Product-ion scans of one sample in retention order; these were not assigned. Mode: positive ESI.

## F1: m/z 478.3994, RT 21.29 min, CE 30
M/Z|Relative intensity
88.1119|100

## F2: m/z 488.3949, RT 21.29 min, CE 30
M/Z|Relative intensity
88.1120|100
102.1275|79
75.3331|32

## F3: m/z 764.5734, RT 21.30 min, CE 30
M/Z|Relative intensity
102.1274|100
382.8431|3
499.9714|2
222.9276|2
117.8636|2

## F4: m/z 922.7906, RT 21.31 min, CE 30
M/Z|Relative intensity
922.7896|100
102.1276|29
637.5206|17
353.3037|15
130.0010|8
109.0323|8
266.9423|7

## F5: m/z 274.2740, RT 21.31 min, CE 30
M/Z|Relative intensity
274.2729|100
267.5681|16

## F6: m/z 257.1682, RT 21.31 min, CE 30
M/Z|Relative intensity
257.1663|100
221.8523|13
241.2180|13

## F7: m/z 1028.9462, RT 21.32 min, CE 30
M/Z|Relative intensity
499.2485|100
188.9416|96
311.0939|94
320.8915|91
136.0940|81

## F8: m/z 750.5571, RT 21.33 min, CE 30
M/Z|Relative intensity
88.1119|100
88.1377|3
490.2736|3
263.5269|3
119.6250|3
356.6604|3

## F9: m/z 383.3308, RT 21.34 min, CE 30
M/Z|Relative intensity
383.3304|100
223.0343|15
81.5254|14
90.6345|14
247.2419|13
149.4691|13
226.6202|13
65.2091|13

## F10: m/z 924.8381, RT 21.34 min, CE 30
M/Z|Relative intensity
625.5109|100
331.6570|78
121.1010|75

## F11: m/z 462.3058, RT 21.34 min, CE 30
M/Z|Relative intensity
88.1121|100
102.1277|75
75.7882|29
70.5581|27

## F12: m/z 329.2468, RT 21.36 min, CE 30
M/Z|Relative intensity
102.1277|100
88.1120|33
76.3589|15

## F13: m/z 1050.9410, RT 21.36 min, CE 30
M/Z|Relative intensity
820.2414|100
238.2627|100
205.4312|92
361.7278|90
161.2275|85
136.4011|81

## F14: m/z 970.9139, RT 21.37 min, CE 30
M/Z|Relative intensity
648.5939|100
109.1014|90
102.1278|76
657.5947|64
182.2077|58
141.0997|58
726.1066|52
153.9278|50
122.0791|49
185.8475|49

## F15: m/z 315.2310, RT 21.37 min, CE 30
M/Z|Relative intensity
88.1120|100
285.3535|20
82.3264|17
57.8782|16
289.0851|16
73.8644|15
196.4312|14

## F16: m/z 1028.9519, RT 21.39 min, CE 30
M/Z|Relative intensity
116.1441|100
309.2775|98
312.0311|84
562.3787|75

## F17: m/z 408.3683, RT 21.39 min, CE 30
M/Z|Relative intensity
102.1273|100
195.1226|98
52.9633|74
52.9326|70

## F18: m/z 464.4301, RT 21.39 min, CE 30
M/Z|Relative intensity
74.0963|100
88.1120|40
102.1271|27
65.0558|12

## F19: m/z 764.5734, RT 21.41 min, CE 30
M/Z|Relative intensity
102.1275|100
687.6998|3
111.1168|3
97.1014|2

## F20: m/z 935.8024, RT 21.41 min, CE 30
M/Z|Relative intensity
935.8026|100
620.5597|16
639.5254|16
621.5626|14
617.5503|8
619.5578|7
634.5810|6
103.9786|6
618.5497|5
109.1012|5
631.5643|4
653.5504|3

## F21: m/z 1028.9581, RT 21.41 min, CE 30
M/Z|Relative intensity
159.2666|100
173.6785|92

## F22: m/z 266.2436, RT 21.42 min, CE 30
M/Z|Relative intensity
102.1275|100
79.9723|3
247.0475|3
59.0876|3

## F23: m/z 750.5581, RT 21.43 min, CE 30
M/Z|Relative intensity
88.1119|100
150.2019|4
121.6879|4
92.4545|4
375.0910|4
122.2111|4
103.3096|3
241.6824|3
339.3517|3

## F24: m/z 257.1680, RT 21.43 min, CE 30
M/Z|Relative intensity
257.1684|100
229.6616|14
211.4606|14
236.6898|13
58.5837|12

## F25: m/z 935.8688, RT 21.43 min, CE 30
M/Z|Relative intensity
621.5667|100
620.5707|95
215.8757|58

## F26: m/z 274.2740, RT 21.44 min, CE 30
M/Z|Relative intensity
274.2739|100
52.0010|22
67.2687|21
130.8839|19
73.2917|18

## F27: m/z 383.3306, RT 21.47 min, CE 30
M/Z|Relative intensity
383.3317|100
112.8513|16
52.9415|15
125.8562|14

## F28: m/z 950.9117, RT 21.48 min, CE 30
M/Z|Relative intensity
102.1273|100
223.7961|25
933.7432|25
356.0234|24
659.4601|22
190.1416|22
154.0200|20

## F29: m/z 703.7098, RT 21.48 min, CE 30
M/Z|Relative intensity
89.0597|100
133.0864|97
91.9307|42
358.1605|41
353.3262|40
108.0940|40
156.0146|39

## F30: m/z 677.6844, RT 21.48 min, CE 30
M/Z|Relative intensity
370.3553|100
162.1365|98
439.7422|79
510.0828|79

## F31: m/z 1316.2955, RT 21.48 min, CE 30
M/Z|Relative intensity
369.3502|100
727.5884|51

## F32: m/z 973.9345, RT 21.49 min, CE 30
M/Z|Relative intensity
102.1276|100
489.2051|12
120.4152|10
327.5626|9
126.7595|9
106.0515|9
105.4875|9

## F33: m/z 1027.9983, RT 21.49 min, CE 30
M/Z|Relative intensity
446.5181|100
837.3608|100

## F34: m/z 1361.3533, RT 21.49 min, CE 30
M/Z|Relative intensity
1162.5077|100
355.6992|82

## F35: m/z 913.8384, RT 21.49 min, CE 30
M/Z|Relative intensity
591.5762|100
617.5640|78
615.5536|76
498.9129|46
97.1011|45

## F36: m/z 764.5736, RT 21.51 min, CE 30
M/Z|Relative intensity
102.1275|100

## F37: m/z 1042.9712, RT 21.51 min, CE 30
M/Z|Relative intensity
749.8090|100
145.5872|86
123.1500|81

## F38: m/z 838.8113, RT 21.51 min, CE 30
M/Z|Relative intensity
551.5031|100
450.4205|90
251.8571|83
346.9488|75
144.9762|74
443.3271|70

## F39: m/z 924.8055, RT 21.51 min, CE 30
M/Z|Relative intensity
924.8080|100
234.1863|12
428.3493|11
758.4585|10
135.9035|10
148.8661|10

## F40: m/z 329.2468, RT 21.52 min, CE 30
M/Z|Relative intensity
102.1274|100
88.1124|42
74.1000|22
171.8172|21

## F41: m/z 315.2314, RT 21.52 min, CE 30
M/Z|Relative intensity
88.1119|100
295.5258|27
258.7845|20

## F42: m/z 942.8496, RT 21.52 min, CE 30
M/Z|Relative intensity
109.1014|100
942.8548|92
355.9396|62
545.2536|52
225.0641|50

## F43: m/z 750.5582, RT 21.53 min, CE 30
M/Z|Relative intensity
88.1118|100
320.2077|2
362.4314|2
169.1456|2

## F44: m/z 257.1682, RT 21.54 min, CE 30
M/Z|Relative intensity
257.1680|100
88.1123|19
215.1876|8
183.0567|8

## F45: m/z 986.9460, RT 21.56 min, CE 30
M/Z|Relative intensity
663.6230|100
672.6072|62
662.6161|58
691.6552|48
687.6221|46
109.1011|44
270.0189|34

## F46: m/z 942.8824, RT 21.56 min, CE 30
M/Z|Relative intensity
643.5720|100
121.1007|99
114.4908|92
657.1942|83

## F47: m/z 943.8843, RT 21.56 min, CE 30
M/Z|Relative intensity
631.5653|100
109.1007|9
279.2702|8
603.5400|5
659.5940|5
149.1322|5
123.1171|4
135.1173|4
121.1016|4
111.1166|3
261.2570|3
163.1478|3
927.3658|2

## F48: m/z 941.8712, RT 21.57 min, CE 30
M/Z|Relative intensity
941.8619|100
791.3020|78
802.9797|74
335.7643|74
391.3622|67

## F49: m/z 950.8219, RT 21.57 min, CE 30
M/Z|Relative intensity
650.6100|100
649.6038|85
648.5991|68
950.8286|67
635.5778|51
102.1278|45
606.5481|43

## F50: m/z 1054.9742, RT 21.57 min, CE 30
M/Z|Relative intensity
179.1139|100
121.8351|84

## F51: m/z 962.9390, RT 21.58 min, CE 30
M/Z|Relative intensity
102.1273|100
663.6191|24
662.6218|22
648.5847|21
114.8545|17
219.8466|16

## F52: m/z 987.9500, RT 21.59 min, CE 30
M/Z|Relative intensity
688.6337|100
659.5930|73
498.5327|46
109.1012|45
358.0685|44
280.0573|42
207.9411|38

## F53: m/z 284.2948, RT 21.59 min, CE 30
M/Z|Relative intensity
284.2943|100
59.0907|13
70.3461|11
70.0235|11
50.4388|10
77.1154|10

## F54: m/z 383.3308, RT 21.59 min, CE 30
M/Z|Relative intensity
383.3298|100
73.0656|15
99.0045|13
81.0695|13
326.9648|12
208.1541|12
74.8759|12
81.0625|10

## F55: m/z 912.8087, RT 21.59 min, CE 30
M/Z|Relative intensity
912.8101|100
659.0365|52
683.4776|45
274.0775|43

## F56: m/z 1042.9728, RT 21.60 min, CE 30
M/Z|Relative intensity
981.5517|100
349.6040|84
250.7461|79
352.4518|75

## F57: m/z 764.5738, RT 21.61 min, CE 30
M/Z|Relative intensity
102.1275|100
231.0766|2

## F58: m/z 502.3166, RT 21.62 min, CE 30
M/Z|Relative intensity
88.1119|100
102.1277|18
89.6401|13
285.8154|12
68.6601|12
72.6243|11
159.6537|11

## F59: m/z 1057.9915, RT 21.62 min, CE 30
M/Z|Relative intensity
138.7650|100
127.3356|87
133.9157|80

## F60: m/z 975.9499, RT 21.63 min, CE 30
M/Z|Relative intensity
102.1275|100
661.6050|48
617.5411|36
616.5369|35
662.6088|34
678.6399|25
660.6041|24
618.5482|24
676.6348|22
109.1014|18
675.6339|15
536.1295|14
125.9552|13
525.4900|13

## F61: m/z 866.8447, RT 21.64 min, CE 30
M/Z|Relative intensity
579.5414|100
567.5607|87
566.5613|83
578.5236|64
593.5762|52
533.8556|48

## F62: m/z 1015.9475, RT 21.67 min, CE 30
M/Z|Relative intensity
694.9038|100
534.3423|97
294.1205|95
308.8267|94
162.9512|88

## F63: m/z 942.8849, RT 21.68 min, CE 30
M/Z|Relative intensity
629.5676|100
492.5884|84
619.5980|82
140.9489|74

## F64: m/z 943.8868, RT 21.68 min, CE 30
M/Z|Relative intensity
631.5706|100
109.1010|89
661.6106|87
328.8705|78
383.0492|62
121.8819|58
253.9371|58
420.2390|55

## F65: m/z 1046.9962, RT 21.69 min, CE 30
M/Z|Relative intensity
341.5764|100
219.3144|96
110.8071|94
314.0253|94
859.4311|90

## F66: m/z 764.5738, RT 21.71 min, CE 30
M/Z|Relative intensity
102.1274|100
210.1731|2
110.1137|2

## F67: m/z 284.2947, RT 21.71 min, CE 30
M/Z|Relative intensity
284.2953|100
171.0624|10
224.2148|10
78.0323|10

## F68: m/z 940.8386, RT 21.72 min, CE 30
M/Z|Relative intensity
940.8390|100
685.3088|10
711.8094|9
238.2889|8
493.1287|8
302.8589|7

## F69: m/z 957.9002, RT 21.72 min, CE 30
M/Z|Relative intensity
852.6055|100
129.6825|83
102.2849|81
148.3769|72

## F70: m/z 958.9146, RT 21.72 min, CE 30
M/Z|Relative intensity
148.6763|100
139.3811|88

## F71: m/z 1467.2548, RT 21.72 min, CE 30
M/Z|Relative intensity
589.5220|100
682.5120|77
198.8388|73
575.4980|68
231.1813|67
212.7824|63
319.9484|60

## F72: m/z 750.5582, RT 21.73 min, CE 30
M/Z|Relative intensity
88.1119|100
615.4493|3
722.1823|3
137.0151|3

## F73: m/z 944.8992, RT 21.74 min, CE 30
M/Z|Relative intensity
631.5673|100
126.7499|23
132.3267|23
384.3758|22
223.2671|21
190.4288|20

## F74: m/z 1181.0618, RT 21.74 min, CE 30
M/Z|Relative intensity
697.8266|100
955.2598|93
689.5588|92

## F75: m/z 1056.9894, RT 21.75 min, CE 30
M/Z|Relative intensity
1045.5920|100
204.9119|68

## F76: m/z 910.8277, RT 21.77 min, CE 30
M/Z|Relative intensity
910.8254|100
787.6606|11
418.7284|10
248.0145|9

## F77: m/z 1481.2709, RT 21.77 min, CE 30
M/Z|Relative intensity
603.5315|100
184.8277|67
248.5954|63
474.4351|55

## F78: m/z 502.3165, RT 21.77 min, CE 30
M/Z|Relative intensity
88.1119|100
102.1274|16
136.4707|15
53.6779|14
146.4750|14
431.8353|14
53.6230|13
140.4457|13
101.2217|13

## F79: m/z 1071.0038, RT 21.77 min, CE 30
M/Z|Relative intensity
137.0114|100
954.3466|97
961.0622|97
746.3155|96
614.3466|92

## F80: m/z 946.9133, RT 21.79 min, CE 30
M/Z|Relative intensity
647.5997|100
661.6153|73
633.5839|71
109.1014|45
589.5208|41
603.5407|40
617.5496|36
827.3691|30
378.3554|26
469.3645|26
175.0680|25
194.7697|24

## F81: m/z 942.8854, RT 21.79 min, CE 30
M/Z|Relative intensity
103.6062|100
174.8547|100
156.3173|97

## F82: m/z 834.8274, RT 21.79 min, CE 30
M/Z|Relative intensity
834.8258|100
549.4897|43
311.2944|41
283.2637|26
550.5580|18
95.0857|17
578.5883|13
376.0512|11
575.5043|11
109.1021|11
276.9365|10
663.1973|9
184.0757|9

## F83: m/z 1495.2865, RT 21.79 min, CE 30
M/Z|Relative intensity
603.5400|100
589.5181|100
575.5062|90
742.2681|69
1078.9801|65
1210.0277|61
852.7188|56
443.3983|56
617.5408|53
368.1778|52
902.0604|51

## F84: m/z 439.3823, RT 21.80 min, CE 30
M/Z|Relative intensity
89.0599|100
351.2986|89
76.8158|80
74.3431|77
229.1978|75
105.7898|75

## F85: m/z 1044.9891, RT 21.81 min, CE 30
M/Z|Relative intensity
759.5521|100
135.4310|88

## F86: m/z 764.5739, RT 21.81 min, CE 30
M/Z|Relative intensity
102.1275|100
334.2184|3
178.7839|2
265.7337|2

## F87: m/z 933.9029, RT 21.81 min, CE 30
M/Z|Relative intensity
620.5687|100
633.5840|62
135.1162|57
634.7074|55
124.0275|52

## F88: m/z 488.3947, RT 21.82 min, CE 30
M/Z|Relative intensity
88.1122|100
94.5623|78
102.1272|77
129.6485|72
74.0967|71
93.6707|68

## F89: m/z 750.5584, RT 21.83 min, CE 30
M/Z|Relative intensity
88.1119|100
427.2294|2
468.1092|2
339.3355|2

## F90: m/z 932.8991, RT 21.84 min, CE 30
M/Z|Relative intensity
633.5912|100
619.5690|99
647.6075|50
575.5110|42
265.2490|39
175.0486|38
155.1151|36
204.0756|33

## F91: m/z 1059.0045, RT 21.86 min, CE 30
M/Z|Relative intensity
499.6795|100
526.3815|100
616.6741|94
349.6505|88

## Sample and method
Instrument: Thermo Orbitrap ID-X Tribrid
Method: positive mode lipidomics, C18
Run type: pooled QC
Sample: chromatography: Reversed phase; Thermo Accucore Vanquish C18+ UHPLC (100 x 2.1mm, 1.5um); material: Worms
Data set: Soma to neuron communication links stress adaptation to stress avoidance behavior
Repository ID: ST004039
